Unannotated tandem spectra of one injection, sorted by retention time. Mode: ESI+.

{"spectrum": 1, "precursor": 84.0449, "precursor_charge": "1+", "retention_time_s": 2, "peakList": [[55.0549, 3], [56.0501, 40], [57.0705, 3], [84.0448, 100]]}

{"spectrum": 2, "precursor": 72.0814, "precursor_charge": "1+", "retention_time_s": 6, "peakList": [[53.0393, 3], [55.0185, 10], [55.0549, 50], [56.0501, 6], [57.0580, 24], [70.0656, 6], [72.0813, 100]]}

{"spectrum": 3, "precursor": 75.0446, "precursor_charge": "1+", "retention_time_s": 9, "peakList": [[57.0342, 100], [70.0801, 10], [75.0445, 50]]}

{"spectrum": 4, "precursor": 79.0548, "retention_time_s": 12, "peakList": [[50.0157, 2], [51.0236, 6], [53.0393, 39], [55.0186, 2], [63.9984, 3], [77.0390, 12], [79.0547, 100]]}

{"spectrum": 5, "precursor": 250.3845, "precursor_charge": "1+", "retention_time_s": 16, "peakList": [[51.9407, 48], [55.9350, 24], [72.9376, 61], [113.9637, 86], [141.9586, 29], [155.9742, 24], [180.8878, 36], [190.8726, 26], [197.8905, 29], [198.9274, 31], [203.8810, 25], [208.8826, 100], [218.8676, 57], [224.9267, 79], [226.8937, 50], [226.9223, 100], [231.8990, 30], [236.8777, 61]]}

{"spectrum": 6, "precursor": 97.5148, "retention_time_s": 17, "peakList": [[55.9351, 10], [56.9429, 100], [56.9654, 54], [65.9929, 6], [70.0656, 7], [70.9423, 10], [71.9406, 5], [72.9376, 33], [74.9981, 11], [77.0015, 34], [86.0067, 68], [88.9528, 6], [90.9478, 4]]}

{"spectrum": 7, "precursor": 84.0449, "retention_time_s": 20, "peakList": [[55.0549, 2], [56.0502, 41], [84.0448, 100]]}

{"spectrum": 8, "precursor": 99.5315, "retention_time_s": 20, "peakList": [[56.0501, 15], [78.9993, 12], [82.0656, 6], [87.0044, 5], [88.0045, 100], [97.0098, 19]]}

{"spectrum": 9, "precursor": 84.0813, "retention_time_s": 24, "peakList": [[55.0550, 2], [56.0502, 41], [67.0547, 2], [84.0811, 100]]}

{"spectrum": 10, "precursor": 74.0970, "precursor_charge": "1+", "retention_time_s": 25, "peakList": [[56.0501, 22], [57.0341, 9], [57.0454, 1], [74.0969, 100]]}

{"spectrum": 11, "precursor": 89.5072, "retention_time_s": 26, "peakList": [[55.9350, 5], [72.0813, 37], [72.9376, 34], [77.9992, 58], [87.0044, 100]]}

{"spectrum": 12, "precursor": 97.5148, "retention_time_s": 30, "peakList": [[56.9429, 12], [56.9655, 100], [65.9928, 4], [70.0656, 13], [70.9422, 6], [72.9376, 6], [74.9981, 8], [77.0015, 25], [86.0067, 45], [88.9527, 5]]}

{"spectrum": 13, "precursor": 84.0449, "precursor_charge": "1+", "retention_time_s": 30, "peakList": [[55.0548, 2], [56.0502, 38], [84.0448, 100]]}

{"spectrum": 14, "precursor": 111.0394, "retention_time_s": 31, "peakList": [[55.0549, 4], [78.9993, 9], [83.0608, 6], [87.0043, 4], [88.0046, 100], [97.0098, 25]]}

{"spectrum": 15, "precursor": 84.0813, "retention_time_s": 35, "peakList": [[55.0549, 2], [56.0502, 42], [67.0548, 2], [84.0811, 100]]}

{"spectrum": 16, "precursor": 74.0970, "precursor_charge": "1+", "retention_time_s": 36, "peakList": [[56.0501, 23], [57.0341, 9], [57.0454, 1], [74.0969, 100]]}

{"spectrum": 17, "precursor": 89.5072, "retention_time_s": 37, "peakList": [[55.9351, 6], [72.0813, 41], [72.9376, 31], [77.9992, 57], [87.0044, 100]]}

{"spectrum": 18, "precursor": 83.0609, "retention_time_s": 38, "peakList": [[55.0185, 5], [55.0549, 55], [56.0502, 26], [60.9583, 13], [62.0244, 16], [71.0296, 54], [72.0283, 8], [80.0348, 3], [83.0607, 100]]}

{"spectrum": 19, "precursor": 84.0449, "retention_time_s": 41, "peakList": [[56.0502, 41], [67.0548, 2], [84.0448, 100]]}

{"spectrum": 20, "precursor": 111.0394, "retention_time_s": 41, "peakList": [[55.0549, 5], [78.9993, 9], [83.0607, 7], [88.0046, 100], [97.0098, 21]]}

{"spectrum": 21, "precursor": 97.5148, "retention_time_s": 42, "peakList": [[56.9429, 9], [56.9654, 100], [70.0657, 11], [70.9423, 4], [72.9376, 5], [74.9981, 6], [77.0015, 20], [86.0067, 37]]}

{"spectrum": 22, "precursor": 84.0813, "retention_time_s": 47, "peakList": [[55.0549, 2], [56.0501, 42], [67.0549, 2], [84.0811, 100]]}

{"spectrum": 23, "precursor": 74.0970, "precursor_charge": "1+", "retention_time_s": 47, "peakList": [[56.0501, 26], [57.0341, 11], [57.0454, 2], [74.0969, 100]]}

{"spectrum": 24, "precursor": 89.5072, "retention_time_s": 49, "peakList": [[55.9351, 6], [72.0813, 44], [72.9376, 30], [77.9992, 58], [87.0044, 100]]}

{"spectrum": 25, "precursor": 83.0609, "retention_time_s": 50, "peakList": [[55.0549, 55], [56.0502, 25], [60.9583, 11], [62.0244, 16], [71.0296, 62], [72.0282, 10], [80.0347, 6], [83.0607, 100]]}

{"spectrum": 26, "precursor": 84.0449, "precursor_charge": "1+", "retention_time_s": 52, "peakList": [[55.0549, 2], [56.0501, 40], [67.0547, 2], [84.0447, 100]]}

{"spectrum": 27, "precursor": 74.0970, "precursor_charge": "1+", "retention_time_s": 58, "peakList": [[56.0502, 32], [57.0342, 12], [57.0454, 2], [74.0969, 100]]}

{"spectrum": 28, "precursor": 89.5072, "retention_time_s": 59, "peakList": [[55.9351, 6], [72.0813, 51], [72.9375, 32], [77.9992, 60], [87.0044, 100]]}

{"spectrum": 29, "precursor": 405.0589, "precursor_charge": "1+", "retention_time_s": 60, "peakList": [[127.9795, 12], [131.9739, 20], [132.9580, 8], [155.9740, 19], [173.9844, 100], [181.9897, 7], [197.9843, 36], [215.9947, 96], [225.9794, 7], [227.9942, 12], [234.0064, 35], [239.9944, 12], [258.0047, 6], [276.0159, 95], [286.0008, 13], [294.0269, 6], [346.0204, 29], [382.0418, 24]]}

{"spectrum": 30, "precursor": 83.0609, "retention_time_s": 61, "peakList": [[55.0549, 49], [56.0501, 24], [60.9582, 14], [62.0244, 17], [71.0296, 61], [72.0285, 9], [80.0347, 7], [83.0607, 100]]}

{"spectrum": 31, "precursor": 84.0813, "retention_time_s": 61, "peakList": [[56.0501, 41], [67.0548, 2], [84.0811, 100]]}

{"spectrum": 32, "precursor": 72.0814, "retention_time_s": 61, "peakList": [[53.0393, 1], [55.0184, 2], [55.0549, 29], [56.0501, 2], [57.0579, 10], [70.0655, 1], [72.0812, 100]]}

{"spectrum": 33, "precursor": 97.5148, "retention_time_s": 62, "peakList": [[56.9429, 6], [56.9654, 100], [70.0657, 10], [74.9981, 4], [77.0015, 14], [86.0067, 28]]}

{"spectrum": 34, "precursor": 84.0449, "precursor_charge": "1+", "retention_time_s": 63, "peakList": [[55.0549, 2], [56.0501, 38], [67.0548, 2], [84.0448, 100]]}

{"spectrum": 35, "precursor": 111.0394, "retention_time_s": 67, "peakList": [[55.0549, 5], [78.9993, 9], [83.0607, 6], [87.0044, 5], [88.0046, 100], [97.0098, 21]]}

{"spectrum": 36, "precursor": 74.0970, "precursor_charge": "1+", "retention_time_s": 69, "peakList": [[56.0501, 30], [57.0341, 13], [57.0453, 2], [74.0969, 100]]}

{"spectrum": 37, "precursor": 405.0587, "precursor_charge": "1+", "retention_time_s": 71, "peakList": [[70.9468, 11], [82.0655, 7], [127.9789, 6], [131.9742, 17], [132.9582, 15], [155.9737, 21], [173.9846, 100], [181.9894, 11], [197.9847, 33], [215.9951, 98], [225.9795, 6], [234.0060, 33], [258.0046, 7], [276.0154, 81], [285.9998, 11], [346.0204, 32], [364.0326, 6], [382.0417, 16]]}

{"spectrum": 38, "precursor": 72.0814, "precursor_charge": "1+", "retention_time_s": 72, "peakList": [[53.0393, 1], [55.0185, 2], [55.0549, 26], [56.0502, 2], [57.0580, 10], [72.0813, 100]]}

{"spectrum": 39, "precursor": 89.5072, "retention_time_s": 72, "peakList": [[55.9351, 5], [72.0813, 46], [72.9376, 29], [77.9992, 59], [87.0044, 100]]}

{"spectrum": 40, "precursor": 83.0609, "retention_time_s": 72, "peakList": [[55.0549, 39], [56.0501, 26], [60.9583, 11], [62.0244, 11], [71.0296, 48], [72.0283, 8], [80.0347, 5], [83.0607, 100]]}

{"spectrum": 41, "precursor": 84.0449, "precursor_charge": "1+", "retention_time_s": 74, "peakList": [[55.0549, 2], [56.0501, 37], [67.0548, 2], [84.0448, 100]]}

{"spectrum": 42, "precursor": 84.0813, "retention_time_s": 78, "peakList": [[55.0549, 2], [56.0501, 40], [67.0547, 2], [84.0811, 100]]}

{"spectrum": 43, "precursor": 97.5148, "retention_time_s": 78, "peakList": [[56.9429, 5], [56.9654, 100], [70.0657, 9], [77.0015, 14], [86.0067, 25]]}

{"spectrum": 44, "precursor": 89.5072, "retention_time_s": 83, "peakList": [[55.9351, 7], [72.0813, 55], [72.9376, 30], [77.9992, 54], [87.0044, 100]]}

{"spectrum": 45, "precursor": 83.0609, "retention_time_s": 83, "peakList": [[55.0185, 2], [55.0549, 36], [56.0502, 27], [60.9583, 10], [62.0244, 12], [71.0296, 42], [72.0282, 8], [80.0350, 2], [83.0607, 100]]}

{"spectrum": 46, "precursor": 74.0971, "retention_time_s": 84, "peakList": [[56.0502, 32], [57.0342, 13], [57.0454, 2], [74.0969, 100]]}

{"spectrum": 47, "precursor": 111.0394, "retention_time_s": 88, "peakList": [[78.9993, 10], [83.0607, 7], [87.0043, 6], [88.0046, 100], [97.0098, 22]]}

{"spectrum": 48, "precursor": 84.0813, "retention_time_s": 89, "peakList": [[55.0549, 2], [56.0502, 40], [67.0548, 2], [84.0811, 100]]}

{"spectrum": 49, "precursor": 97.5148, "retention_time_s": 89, "peakList": [[56.9429, 4], [56.9654, 100], [70.0656, 9], [77.0015, 11], [86.0067, 25]]}

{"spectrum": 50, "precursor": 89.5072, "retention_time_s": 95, "peakList": [[55.9350, 6], [72.0813, 59], [72.9376, 30], [77.9992, 55], [87.0044, 100]]}

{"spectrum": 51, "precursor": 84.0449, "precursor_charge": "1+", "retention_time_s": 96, "peakList": [[55.0550, 2], [56.0501, 38], [67.0548, 2], [84.0448, 100]]}

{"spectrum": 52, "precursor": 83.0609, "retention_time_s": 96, "peakList": [[55.0186, 4], [55.0549, 39], [56.0501, 21], [60.9583, 9], [62.0244, 10], [71.0296, 38], [72.0283, 8], [80.0347, 2], [83.0607, 100]]}

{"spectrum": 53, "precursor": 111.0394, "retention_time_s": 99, "peakList": [[78.9994, 9], [83.0608, 6], [87.0044, 5], [88.0046, 100], [97.0098, 23]]}

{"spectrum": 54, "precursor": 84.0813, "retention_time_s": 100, "peakList": [[55.0549, 2], [56.0501, 43], [67.0548, 2], [84.0811, 100]]}

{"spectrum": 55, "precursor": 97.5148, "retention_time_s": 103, "peakList": [[56.9654, 100], [70.0656, 9], [77.0015, 11], [86.0067, 20]]}

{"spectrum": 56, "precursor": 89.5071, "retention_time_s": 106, "peakList": [[55.9350, 6], [70.0657, 5], [72.0813, 68], [72.9376, 27], [77.9992, 54], [87.0044, 100]]}

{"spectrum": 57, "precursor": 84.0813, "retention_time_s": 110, "peakList": [[55.0549, 2], [56.0501, 41], [67.0548, 2], [84.0811, 100]]}

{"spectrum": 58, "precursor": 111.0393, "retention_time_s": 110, "peakList": [[78.9993, 9], [83.0607, 7], [87.0043, 5], [88.0045, 100], [97.0097, 23]]}

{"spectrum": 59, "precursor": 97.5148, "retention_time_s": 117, "peakList": [[56.9655, 100], [70.0656, 11], [77.0016, 10], [86.0067, 19]]}

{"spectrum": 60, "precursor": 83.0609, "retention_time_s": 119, "peakList": [[55.0185, 2], [55.0549, 30], [56.0501, 26], [60.9582, 8], [62.0243, 10], [71.0296, 34], [71.8781, 2], [72.0283, 7], [80.0348, 2], [83.0607, 100]]}

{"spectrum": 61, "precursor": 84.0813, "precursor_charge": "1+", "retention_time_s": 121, "peakList": [[55.0550, 2], [56.0502, 42], [84.0811, 100]]}

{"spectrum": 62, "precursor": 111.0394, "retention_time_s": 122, "peakList": [[78.9992, 9], [83.0607, 8], [87.0044, 5], [88.0045, 100], [97.0097, 23]]}

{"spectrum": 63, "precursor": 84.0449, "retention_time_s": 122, "peakList": [[55.0549, 2], [56.0501, 40], [84.0448, 100]]}

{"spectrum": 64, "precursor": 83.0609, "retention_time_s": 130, "peakList": [[55.0549, 25], [56.0501, 30], [60.9582, 5], [62.0244, 2], [63.0230, 1], [71.0296, 18], [72.0283, 5], [80.0349, 1], [83.0607, 100]]}

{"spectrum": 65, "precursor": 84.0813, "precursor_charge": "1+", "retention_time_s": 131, "peakList": [[56.0501, 38], [67.0546, 2], [84.0811, 100]]}

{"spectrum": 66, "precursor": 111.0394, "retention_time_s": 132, "peakList": [[78.9993, 10], [82.0529, 4], [83.0608, 7], [87.0044, 6], [88.0045, 100], [97.0097, 22]]}

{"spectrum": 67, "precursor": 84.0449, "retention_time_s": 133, "peakList": [[56.0501, 38], [67.0547, 2], [84.0448, 100]]}

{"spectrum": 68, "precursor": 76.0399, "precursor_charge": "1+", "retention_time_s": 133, "peakList": [[58.0294, 31], [58.0658, 61], [59.0372, 4], [70.3309, 3], [70.3346, 3], [76.0398, 100]]}

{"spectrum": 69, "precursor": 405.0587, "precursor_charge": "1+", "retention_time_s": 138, "peakList": [[72.9376, 5], [84.0447, 5], [127.9791, 6], [131.9740, 18], [132.9583, 14], [155.9741, 18], [173.9844, 100], [197.0011, 4], [197.9845, 27], [215.9949, 73], [227.9953, 12], [234.0055, 32], [239.9951, 5], [276.0157, 99], [286.0006, 5], [346.0197, 35], [364.0341, 4], [382.0414, 18]]}

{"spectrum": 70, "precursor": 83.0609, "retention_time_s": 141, "peakList": [[55.0549, 27], [56.0501, 23], [60.9583, 3], [71.0295, 13], [83.0607, 100]]}

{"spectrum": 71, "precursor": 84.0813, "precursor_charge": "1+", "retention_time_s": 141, "peakList": [[56.0501, 38], [69.9687, 4], [84.0811, 100]]}

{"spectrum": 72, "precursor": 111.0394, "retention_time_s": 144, "peakList": [[78.9993, 11], [83.0607, 6], [87.0044, 6], [88.0046, 100], [97.0097, 25]]}

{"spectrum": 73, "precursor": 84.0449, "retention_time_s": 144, "peakList": [[56.0501, 43], [84.0448, 100]]}

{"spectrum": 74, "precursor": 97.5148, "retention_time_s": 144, "peakList": [[56.9654, 100], [70.0656, 17], [77.0015, 11], [86.0067, 20]]}

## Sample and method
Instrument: Q Exactive Plus
Run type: blank
Method: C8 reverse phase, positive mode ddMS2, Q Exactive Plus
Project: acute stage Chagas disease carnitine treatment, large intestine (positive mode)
